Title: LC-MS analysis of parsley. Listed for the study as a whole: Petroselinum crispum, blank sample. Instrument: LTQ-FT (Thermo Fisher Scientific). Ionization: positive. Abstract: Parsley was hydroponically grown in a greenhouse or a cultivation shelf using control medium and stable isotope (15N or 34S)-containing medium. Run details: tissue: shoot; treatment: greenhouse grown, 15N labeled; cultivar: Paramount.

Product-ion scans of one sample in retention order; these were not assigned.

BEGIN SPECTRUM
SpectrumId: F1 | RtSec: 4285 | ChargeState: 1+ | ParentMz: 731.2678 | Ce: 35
#mass/charge	Intensity
271.0121	155
281.0050	239
295.0602	152
339.1139	124
342.4080	145
366.9459	105
399.0263	273
439.0087	97
445.2510	89
475.6760	300
533.2004	206
545.1999	80
565.1380	132
567.5995	250
569.3404	999
581.1960	165
583.9119	280
597.1500	113
601.1161	89
614.1911	180
621.5172	138
654.6376	100
657.1691	199
669.2217	320
703.1832	81
713.3354	322
714.2090	130
716.4212	174
END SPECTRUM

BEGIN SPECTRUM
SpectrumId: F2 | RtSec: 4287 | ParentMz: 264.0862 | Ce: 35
#mass/charge	Intensity
109.9703	61
119.1526	111
119.8611	145
123.0231	583
148.0397	161
149.0083	264
149.9271	194
162.0851	99
163.1890	49
171.0696	121
182.1877	107
189.1024	265
194.0269	107
205.1010	775
206.2135	92
207.1289	163
208.0742	133
218.2103	443
220.9350	400
227.1996	113
231.1281	142
231.9066	130
245.1378	725
246.1595	999
247.1541	160
248.2215	83
249.2912	74
249.9565	95
END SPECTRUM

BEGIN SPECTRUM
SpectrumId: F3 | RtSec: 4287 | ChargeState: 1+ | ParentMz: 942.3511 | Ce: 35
#mass/charge	Intensity
335.6599	590
414.4042	291
446.3610	292
463.0423	523
669.2924	864
691.7196	904
822.6555	756
823.5591	424
883.3734	291
898.0877	999
END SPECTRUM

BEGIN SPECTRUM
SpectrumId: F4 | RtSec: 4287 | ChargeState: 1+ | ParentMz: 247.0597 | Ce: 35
#mass/charge	Intensity
216.9912	12
218.0304	30
232.0651	338
232.9875	999
END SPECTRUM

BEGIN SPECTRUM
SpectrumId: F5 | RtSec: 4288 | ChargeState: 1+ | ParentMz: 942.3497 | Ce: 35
#mass/charge	Intensity
272.2161	469
499.1059	551
690.2386	776
764.1794	630
780.4078	999
923.7737	312
END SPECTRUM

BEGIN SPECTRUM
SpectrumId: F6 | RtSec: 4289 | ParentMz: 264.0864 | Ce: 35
#mass/charge	Intensity
105.0595	40
106.1167	34
108.0150	43
109.0010	37
132.9794	62
139.0288	84
141.1689	55
144.0332	78
146.1577	47
147.1392	286
168.9972	45
178.0730	75
192.0592	34
202.2155	84
205.2604	69
206.1154	178
208.0967	95
217.8667	181
222.1745	69
222.9329	121
227.7897	49
232.1773	37
234.2655	44
236.2375	508
243.7556	196
245.9599	999
247.1972	231
252.9212	98
END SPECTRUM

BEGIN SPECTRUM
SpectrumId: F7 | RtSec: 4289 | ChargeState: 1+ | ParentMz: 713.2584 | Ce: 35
#mass/charge	Intensity
198.9016	112
215.2374	338
221.1821	173
230.9812	246
262.1412	182
265.1804	193
284.9789	248
307.2208	132
311.3409	201
313.0995	151
315.1064	122
323.2731	327
341.0450	999
342.3691	147
409.1982	127
455.1052	130
498.1335	162
500.2238	115
501.2767	550
507.0236	233
511.2733	166
547.3591	135
549.6372	152
551.1521	257
589.2672	194
625.1896	118
669.4360	159
694.9615	789
END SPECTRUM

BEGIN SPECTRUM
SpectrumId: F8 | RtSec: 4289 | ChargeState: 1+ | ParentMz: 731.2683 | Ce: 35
#mass/charge	Intensity
325.2798	122
349.4073	259
350.9702	242
368.9190	124
374.4280	89
385.1768	98
439.3209	292
460.8657	103
485.0804	168
498.8961	123
508.4948	119
519.1647	289
527.2260	91
551.7570	160
568.0759	172
569.2929	671
581.2977	119
583.0302	135
597.0817	87
598.6404	188
649.8164	95
655.9576	135
669.4083	223
671.3666	154
687.3442	289
703.3418	127
713.2922	999
714.2149	363
END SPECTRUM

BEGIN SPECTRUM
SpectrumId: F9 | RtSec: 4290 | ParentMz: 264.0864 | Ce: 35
#mass/charge	Intensity
106.0443	235
108.9882	121
111.9567	75
123.0454	153
136.9027	136
147.0437	93
157.1553	58
165.1693	58
169.9624	247
171.1545	70
177.9092	60
185.0693	64
189.0852	124
191.0603	169
194.1470	75
202.1868	211
203.2268	63
204.2044	59
205.1250	182
206.1742	108
217.9385	244
219.2060	75
234.1234	118
243.0156	120
244.2339	128
246.0942	999
252.7702	158
254.8139	175
END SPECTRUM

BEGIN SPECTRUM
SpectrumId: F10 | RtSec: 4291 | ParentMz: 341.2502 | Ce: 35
#mass/charge	Intensity
108.9793	16
120.9959	26
135.0662	30
136.8528	13
147.0695	18
149.0327	13
160.9506	20
169.0685	10
175.0373	10
196.9875	11
209.0628	13
216.9906	18
231.1496	15
245.0869	19
247.1730	36
281.1513	17
283.1994	18
295.2019	18
297.3297	11
299.3151	22
305.2557	37
323.1798	999
323.9971	14
END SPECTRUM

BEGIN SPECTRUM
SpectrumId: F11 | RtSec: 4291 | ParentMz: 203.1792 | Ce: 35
#mass/charge	Intensity
81.0248	58
93.0441	10
94.9332	168
104.9382	87
107.0083	59
109.0244	114
119.0325	147
121.0836	74
123.0829	37
133.0203	430
147.0913	999
159.0099	19
161.0235	253
175.0594	326
185.1252	36
END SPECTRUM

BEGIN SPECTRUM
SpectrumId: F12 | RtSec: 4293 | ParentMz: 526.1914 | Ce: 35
#mass/charge	Intensity
252.3022	126
256.8116	171
263.9621	395
268.0380	305
274.8941	171
286.9513	154
295.0076	577
324.1691	117
337.4167	172
339.2692	111
343.3633	127
346.2842	246
359.3307	182
379.3648	129
383.0477	126
389.2322	134
409.7324	113
418.0618	367
430.2344	143
438.4964	115
467.2502	154
468.3198	658
481.4230	154
490.9053	140
495.9277	226
508.2697	790
509.2135	999
516.6185	157
END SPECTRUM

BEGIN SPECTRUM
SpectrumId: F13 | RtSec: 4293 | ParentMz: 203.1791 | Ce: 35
#mass/charge	Intensity
80.9610	62
92.9824	13
94.9513	183
105.0364	84
107.0107	79
109.0500	129
119.0358	157
121.0699	111
123.0038	38
133.1021	453
134.9609	15
147.0397	999
156.9127	11
161.1073	258
173.9328	23
175.0503	344
185.0076	46
END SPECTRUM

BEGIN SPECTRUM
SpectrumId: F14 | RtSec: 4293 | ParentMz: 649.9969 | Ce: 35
#mass/charge	Intensity
214.9032	105
271.1562	292
300.2030	90
365.1841	98
368.8952	122
391.4773	145
407.3431	233
425.3569	999
426.1462	192
433.4422	90
437.2532	715
438.3289	154
449.9891	103
453.3714	328
454.4335	342
465.3259	425
476.7244	139
487.5328	242
501.5080	90
505.7521	112
515.2624	123
578.4434	187
591.4499	282
600.4350	113
617.4519	120
631.3664	910
632.3849	342
640.3341	112
END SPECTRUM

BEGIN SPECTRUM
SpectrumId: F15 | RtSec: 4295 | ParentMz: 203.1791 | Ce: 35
#mass/charge	Intensity
80.9820	66
93.0128	11
94.9267	174
105.0174	94
107.0723	64
109.0087	123
118.9605	153
121.0607	94
123.0771	38
133.0784	448
135.1230	17
147.0137	999
159.0836	21
161.0395	230
174.0202	29
174.9901	400
185.0604	33
END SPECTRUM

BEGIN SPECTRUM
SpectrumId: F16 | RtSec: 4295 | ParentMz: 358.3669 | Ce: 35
#mass/charge	Intensity
102.0475	15
106.0445	40
296.3255	37
312.3647	45
313.8813	16
317.0981	17
340.3834	999
341.4200	29
END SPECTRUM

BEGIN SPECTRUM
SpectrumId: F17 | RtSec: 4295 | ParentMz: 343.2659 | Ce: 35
#mass/charge	Intensity
236.1370	13
245.0737	11
282.3104	12
307.2350	30
314.3779	114
325.1861	999
END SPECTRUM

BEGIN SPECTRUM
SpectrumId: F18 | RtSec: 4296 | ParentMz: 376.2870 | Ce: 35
#mass/charge	Intensity
147.1201	40
149.0811	73
151.0775	35
153.0979	54
179.1453	99
189.1680	47
209.0711	68
210.0431	114
212.1012	63
214.2319	59
217.2692	35
225.1890	57
241.0672	90
244.1183	46
260.1072	96
267.9530	176
301.0439	38
311.2101	52
313.2313	324
315.2755	88
330.3366	356
332.0748	192
334.9780	111
339.6833	38
341.1668	266
344.0853	109
358.0895	999
359.0882	277
END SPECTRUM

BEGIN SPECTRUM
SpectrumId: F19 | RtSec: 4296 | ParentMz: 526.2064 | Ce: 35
#mass/charge	Intensity
162.9201	130
177.1380	70
184.8670	71
247.1396	98
266.1885	75
267.2033	109
293.0280	129
310.2748	114
318.0986	91
331.2170	114
344.3577	71
350.2954	127
351.1772	135
355.0825	76
357.9158	97
359.3165	238
368.3307	78
378.2507	89
402.7735	95
405.4153	76
461.2438	90
468.3207	169
490.2985	100
496.1622	74
502.8225	135
504.3840	96
508.4782	999
509.2719	146
END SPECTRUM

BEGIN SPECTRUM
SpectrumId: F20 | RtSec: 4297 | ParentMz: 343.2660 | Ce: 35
#mass/charge	Intensity
236.0814	38
247.1989	11
269.1508	11
307.2228	37
314.3292	106
324.3317	120
325.2731	999
END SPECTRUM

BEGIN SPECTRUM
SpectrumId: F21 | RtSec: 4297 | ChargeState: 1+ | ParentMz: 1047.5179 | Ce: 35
#mass/charge	Intensity
311.1254	524
334.8665	44
429.5143	31
447.2931	30
465.3145	62
471.2274	28
473.0711	93
489.4432	99
539.5957	57
541.4423	29
557.3968	124
705.2875	29
719.3555	115
737.2831	64
755.1979	312
787.3042	66
813.3143	53
849.4105	176
867.3285	292
868.0420	30
884.7643	113
885.3812	999
917.1498	327
935.0063	29
945.3528	46
971.4434	73
1011.3806	76
1029.2301	689
END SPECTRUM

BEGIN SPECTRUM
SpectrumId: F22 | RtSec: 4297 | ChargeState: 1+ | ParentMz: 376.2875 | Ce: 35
#mass/charge	Intensity
119.1384	55
154.9561	58
165.8534	148
167.1903	148
173.1464	91
194.8323	174
214.0079	243
215.2361	53
215.8647	109
217.2029	117
227.1959	180
237.2321	61
248.0821	112
254.0162	100
256.0097	150
267.2004	147
276.0770	181
299.1043	95
303.1564	111
313.2256	471
317.3677	82
334.2092	138
335.0135	179
347.3058	81
356.8223	99
358.0599	999
359.1155	568
361.2989	120
END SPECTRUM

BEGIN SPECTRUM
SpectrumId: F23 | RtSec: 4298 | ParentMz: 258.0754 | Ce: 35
#mass/charge	Intensity
77.0158	161
80.9517	81
96.9938	97
101.0258	68
119.0311	118
126.0318	145
133.0964	268
142.1287	126
142.9960	593
154.9377	106
157.0681	105
159.1298	139
163.0113	99
164.1284	208
169.0923	143
179.0067	75
183.2206	93
197.2130	332
197.8343	153
199.0261	170
204.0611	87
212.0741	87
212.8882	201
216.2051	167
230.1942	333
239.1577	959
240.1861	999
245.9836	320
END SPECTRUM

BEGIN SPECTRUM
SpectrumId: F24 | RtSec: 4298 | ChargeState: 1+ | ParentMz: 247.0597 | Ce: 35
#mass/charge	Intensity
217.1154	35
231.9592	999
END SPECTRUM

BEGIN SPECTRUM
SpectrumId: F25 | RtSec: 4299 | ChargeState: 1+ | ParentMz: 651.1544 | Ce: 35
#mass/charge	Intensity
271.0764	999
313.1488	16
403.1649	25
433.1368	47
475.2077	36
501.1624	15
519.1154	611
565.0748	59
632.9820	15
END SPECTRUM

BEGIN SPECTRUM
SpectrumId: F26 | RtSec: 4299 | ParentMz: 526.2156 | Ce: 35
#mass/charge	Intensity
244.2192	157
252.9624	261
275.1285	131
284.2957	167
313.1064	126
317.2233	260
318.1182	170
338.8854	175
360.0479	213
367.2303	259
379.4570	177
380.6547	121
389.3488	316
391.8946	251
396.0302	447
400.6953	330
402.6812	283
410.3771	163
418.2971	301
435.9266	224
468.5684	290
480.5587	909
495.3649	199
501.5589	197
503.0953	225
507.3228	290
508.3637	999
516.9263	194
END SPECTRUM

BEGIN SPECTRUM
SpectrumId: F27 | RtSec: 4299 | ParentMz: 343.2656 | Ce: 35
#mass/charge	Intensity
234.7582	11
236.0903	22
245.0051	11
269.1216	12
282.3028	12
314.3749	122
323.7740	10
325.1676	999
END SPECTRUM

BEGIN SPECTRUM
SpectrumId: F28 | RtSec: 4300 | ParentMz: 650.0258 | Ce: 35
#mass/charge	Intensity
233.2480	229
249.1073	183
271.0214	604
303.0239	189
353.0481	293
391.4424	315
396.4711	216
397.3144	179
398.7360	345
417.3075	280
425.2162	657
437.3138	789
453.2056	480
462.4010	329
463.2902	220
465.2921	318
466.1335	202
475.5275	264
487.4864	329
523.4627	220
545.2527	301
571.2239	179
575.2004	236
591.4642	650
603.3871	194
619.9664	189
621.6633	185
631.4134	999
END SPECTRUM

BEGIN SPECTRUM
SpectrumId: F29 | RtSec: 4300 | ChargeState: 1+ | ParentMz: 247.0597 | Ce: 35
#mass/charge	Intensity
217.0219	26
232.0107	999
END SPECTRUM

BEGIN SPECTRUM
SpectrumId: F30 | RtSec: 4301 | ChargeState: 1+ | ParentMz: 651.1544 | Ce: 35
#mass/charge	Intensity
271.0343	999
403.1744	17
432.9991	44
475.1605	30
501.1432	16
519.1218	588
565.0652	56
633.0505	12
END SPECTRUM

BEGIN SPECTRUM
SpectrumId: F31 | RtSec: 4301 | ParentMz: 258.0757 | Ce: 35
#mass/charge	Intensity
124.0096	70
128.0353	41
131.0528	85
132.0455	46
141.1378	100
143.0649	224
143.9915	133
157.0436	127
161.1858	78
164.1015	118
171.0515	78
179.9969	41
181.0774	121
191.1890	136
193.8849	67
197.1988	59
201.0821	38
212.2370	237
213.2649	201
215.9133	153
221.1818	71
226.0700	109
226.9871	104
238.0465	259
240.2805	999
241.2431	313
248.2955	61
250.8523	201
END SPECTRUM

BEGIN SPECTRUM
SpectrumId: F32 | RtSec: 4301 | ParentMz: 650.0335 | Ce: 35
#mass/charge	Intensity
271.0953	68
275.0137	90
307.2440	75
337.1408	116
395.2111	218
396.3030	204
396.9827	183
423.2870	82
425.3318	999
426.2885	74
433.2437	88
437.2878	204
445.2283	116
453.3181	275
465.2664	127
487.3015	96
515.2221	106
517.2826	68
558.1592	119
560.6198	73
575.4774	98
591.4210	140
600.3514	89
619.2254	97
621.4525	103
631.2836	772
632.4664	270
635.2377	92
END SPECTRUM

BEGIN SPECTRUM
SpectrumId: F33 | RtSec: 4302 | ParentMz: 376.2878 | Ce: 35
#mass/charge	Intensity
149.0733	61
155.1265	54
174.9989	52
180.1825	68
205.1551	134
212.8925	65
216.1052	135
247.2127	58
260.1425	131
267.1205	153
267.9265	187
276.1912	371
288.2720	236
304.6820	52
313.0045	118
313.7218	392
317.2380	82
318.1876	81
319.1543	56
331.2646	159
334.0957	74
335.3065	64
341.3582	203
349.1251	196
358.3801	999
359.2587	527
361.2275	176
361.9991	247
END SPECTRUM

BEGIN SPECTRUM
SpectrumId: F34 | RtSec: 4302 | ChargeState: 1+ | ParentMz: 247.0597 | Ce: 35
#mass/charge	Intensity
217.0441	29
232.0301	999
END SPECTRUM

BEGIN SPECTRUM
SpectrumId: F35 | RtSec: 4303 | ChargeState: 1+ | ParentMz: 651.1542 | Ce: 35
#mass/charge	Intensity
271.0932	999
313.1505	10
403.1222	13
433.0436	55
475.1146	33
501.1017	17
519.1455	584
565.1008	55
632.8406	13
END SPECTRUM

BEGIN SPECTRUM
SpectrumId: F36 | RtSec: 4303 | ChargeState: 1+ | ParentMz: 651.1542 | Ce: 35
#mass/charge	Intensity
271.0701	999
272.1400	959
313.0115	12
404.3843	10
433.0430	19
434.1285	73
476.0443	45
484.2916	15
502.3854	24
519.2281	334
520.2374	850
543.6847	15
565.4556	35
566.1479	79
607.2757	13
608.3089	11
634.1030	13
642.7327	10
END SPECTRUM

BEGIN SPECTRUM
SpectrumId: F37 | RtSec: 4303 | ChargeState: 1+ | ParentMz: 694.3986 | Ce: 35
#mass/charge	Intensity
245.9303	159
261.1912	436
271.9955	478
335.3684	211
420.3953	180
453.3585	226
454.4622	200
481.5851	682
482.5676	243
492.4647	137
497.1183	432
499.7346	247
514.9736	335
521.2855	180
532.2322	285
564.5956	216
567.5316	169
598.4973	200
603.7725	374
619.4937	486
639.6049	174
649.1677	275
658.6558	274
659.2949	999
662.1192	159
666.7316	468
676.1746	979
676.9527	215
END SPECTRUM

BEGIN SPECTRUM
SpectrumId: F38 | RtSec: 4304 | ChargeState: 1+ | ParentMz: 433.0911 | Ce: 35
#mass/charge	Intensity
202.2138	35
217.1232	246
231.2321	32
253.1468	70
267.0356	27
269.1082	71
271.1169	999
273.0443	27
283.2343	29
294.1144	33
309.2609	38
324.9154	91
336.2254	30
350.7947	27
360.2827	27
373.2623	82
374.0711	50
375.4352	39
383.7401	59
387.0663	104
389.3719	53
391.3576	33
394.4384	65
395.3372	44
397.2386	154
398.0791	36
415.3557	585
416.1674	78
END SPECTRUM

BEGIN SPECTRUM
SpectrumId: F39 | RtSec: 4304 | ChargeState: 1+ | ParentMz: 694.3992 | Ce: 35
#mass/charge	Intensity
283.0802	244
338.4133	121
353.2404	999
363.4039	280
405.4085	261
409.0310	167
431.0930	192
434.3421	213
438.9850	178
443.3966	301
447.3701	188
453.2825	490
454.2351	198
481.3300	427
497.1922	284
514.0116	137
520.0179	167
528.3180	139
552.2218	340
561.1558	180
570.9755	122
578.6043	161
605.5885	176
650.2159	366
659.1264	670
666.4045	122
676.2441	656
677.2043	165
END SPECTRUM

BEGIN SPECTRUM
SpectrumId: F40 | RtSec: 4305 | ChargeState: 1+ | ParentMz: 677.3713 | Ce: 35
#mass/charge	Intensity
216.1500	145
240.9095	336
270.9595	219
390.8689	136
393.2912	282
422.8903	186
424.0143	261
429.4161	270
449.2971	217
465.4474	380
471.5352	127
477.2839	190
489.6633	132
491.0526	536
515.3308	247
516.9827	226
554.9424	273
581.3776	273
600.3233	336
616.8934	153
627.7679	180
631.3643	225
632.9636	327
633.6011	216
645.4407	429
654.1025	999
659.2742	774
659.8806	236
END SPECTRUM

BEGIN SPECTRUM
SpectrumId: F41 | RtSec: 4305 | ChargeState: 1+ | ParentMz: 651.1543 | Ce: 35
#mass/charge	Intensity
271.0654	999
272.0439	950
313.1721	26
368.3015	14
404.1125	42
433.0516	19
434.1078	69
475.7014	46
476.3547	33
501.2145	11
502.0459	10
519.1349	266
520.1224	938
565.2087	31
566.1277	65
591.3320	13
608.2862	19
633.9902	32
END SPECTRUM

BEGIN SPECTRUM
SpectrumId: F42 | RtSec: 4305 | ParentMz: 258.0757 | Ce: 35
#mass/charge	Intensity
77.9204	40
92.9886	59
127.9592	113
130.9908	75
157.1900	103
160.0261	78
163.9406	32
173.9834	61
176.9474	48
179.0978	112
180.0923	123
183.1829	95
184.1045	54
186.8405	81
196.9031	45
199.0825	90
212.1062	202
216.1676	140
217.2432	80
222.0857	46
226.2629	84
230.1391	471
237.2184	65
239.1266	484
240.1237	999
240.9032	179
246.0015	114
249.2496	64
END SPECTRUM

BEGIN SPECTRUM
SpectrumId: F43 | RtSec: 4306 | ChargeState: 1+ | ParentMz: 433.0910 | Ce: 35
#mass/charge	Intensity
149.0480	32
189.1853	19
197.1315	19
209.0427	23
217.1104	318
229.9826	19
242.8670	52
251.1621	21
255.0980	26
257.0905	18
271.1212	999
305.2131	27
309.9998	21
324.7302	55
329.2316	31
345.2281	20
354.1713	21
373.3108	30
374.6925	47
387.3074	43
389.2162	25
397.1220	141
403.1119	24
405.0012	25
414.2022	90
415.2910	352
416.1036	44
419.4231	26
END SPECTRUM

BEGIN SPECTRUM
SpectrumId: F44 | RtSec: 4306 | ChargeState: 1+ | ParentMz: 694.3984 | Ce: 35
#mass/charge	Intensity
208.9665	89
256.1422	57
262.9478	74
335.2615	315
353.3069	654
449.4433	56
453.3342	420
454.1463	102
481.2704	549
482.4003	58
495.3348	66
497.3474	999
514.7930	168
559.4918	72
564.3434	103
589.3864	97
605.6799	142
620.5130	61
635.3752	86
651.5314	144
657.4837	93
658.5771	236
659.2432	797
662.5323	64
664.5036	68
675.3948	156
676.1988	229
676.9564	220
END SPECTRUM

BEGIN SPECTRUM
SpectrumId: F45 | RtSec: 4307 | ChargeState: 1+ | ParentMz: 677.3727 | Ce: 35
#mass/charge	Intensity
201.1527	122
206.9681	64
232.2222	75
234.9872	88
297.1131	69
346.4206	133
347.2878	95
387.8562	61
417.4168	46
430.3683	65
440.2474	94
456.2200	122
461.5460	100
465.3954	78
487.1902	59
489.2067	46
502.4870	50
545.0840	129
547.0607	122
573.5020	71
586.7583	44
587.4984	67
603.2851	84
610.7407	50
619.1786	79
627.2706	217
642.6431	97
659.2060	999
END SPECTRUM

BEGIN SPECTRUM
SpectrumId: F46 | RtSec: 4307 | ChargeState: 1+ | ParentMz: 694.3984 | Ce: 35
#mass/charge	Intensity
270.9595	105
272.3389	87
292.0867	107
293.2505	149
300.9905	96
303.7336	104
325.3047	179
393.8165	134
457.9470	247
461.2857	82
463.6624	185
467.4696	89
480.8994	122
484.9410	82
493.1378	156
515.0703	82
537.4643	130
563.0377	171
607.0872	131
613.6087	269
615.5621	80
619.4995	133
635.3736	84
653.3245	82
659.3813	212
665.1014	120
676.9081	999
677.7397	366
END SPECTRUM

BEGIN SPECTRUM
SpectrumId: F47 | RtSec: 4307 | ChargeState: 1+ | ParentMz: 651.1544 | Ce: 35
#mass/charge	Intensity
271.0698	999
272.1449	833
403.2457	18
404.2195	34
433.1824	25
434.0962	55
475.1449	14
476.1658	32
500.9225	13
502.2188	22
509.6599	11
519.2828	299
520.0995	764
565.0730	14
566.0425	116
592.9836	11
608.2466	15
633.4871	35
END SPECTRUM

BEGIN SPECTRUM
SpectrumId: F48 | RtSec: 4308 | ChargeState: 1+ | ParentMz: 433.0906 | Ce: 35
#mass/charge	Intensity
169.1515	17
185.0759	20
196.9962	19
217.0131	355
237.2413	12
243.1834	12
253.0592	27
266.9598	46
271.1357	999
283.0626	15
313.0735	33
321.0198	35
329.3058	13
330.1365	21
355.2412	15
369.2672	17
370.3780	28
375.3217	16
386.0651	50
387.4745	22
396.1198	40
397.1473	79
401.2420	19
405.1290	13
415.2495	389
416.2862	25
417.4785	12
423.8208	33
END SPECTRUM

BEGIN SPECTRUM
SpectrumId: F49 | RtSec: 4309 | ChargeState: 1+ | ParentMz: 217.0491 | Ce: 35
#mass/charge	Intensity
117.0078	13
145.1140	18
161.0911	10
172.9828	137
189.0615	21
201.9904	999
END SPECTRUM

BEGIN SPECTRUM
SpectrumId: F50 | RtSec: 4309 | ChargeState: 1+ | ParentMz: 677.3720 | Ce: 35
#mass/charge	Intensity
224.1572	45
271.0844	147
293.1033	56
325.3694	67
331.1611	55
354.9977	118
363.2057	45
402.0544	95
417.1210	71
436.7726	45
459.3657	81
461.0920	66
505.0109	56
535.1487	52
537.5464	60
563.5309	116
565.3380	227
571.5848	49
589.3527	83
601.2891	45
624.4593	67
631.2246	58
633.3912	64
644.5322	66
645.4106	220
658.1393	43
659.4478	999
665.9803	75
END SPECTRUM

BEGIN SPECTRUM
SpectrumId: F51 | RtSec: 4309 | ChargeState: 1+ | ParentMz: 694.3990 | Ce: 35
#mass/charge	Intensity
315.2015	313
325.8679	143
353.3069	386
391.4757	168
403.1685	230
418.9403	148
431.1166	135
449.2897	354
455.1120	189
483.5681	168
489.3328	201
490.3082	158
494.2811	289
515.5998	147
520.0922	247
560.6052	314
569.3636	164
577.0276	130
579.6280	236
589.4081	160
597.8792	184
602.5952	126
637.1368	291
651.7645	151
663.0320	129
663.7083	154
670.5689	280
677.3297	999
END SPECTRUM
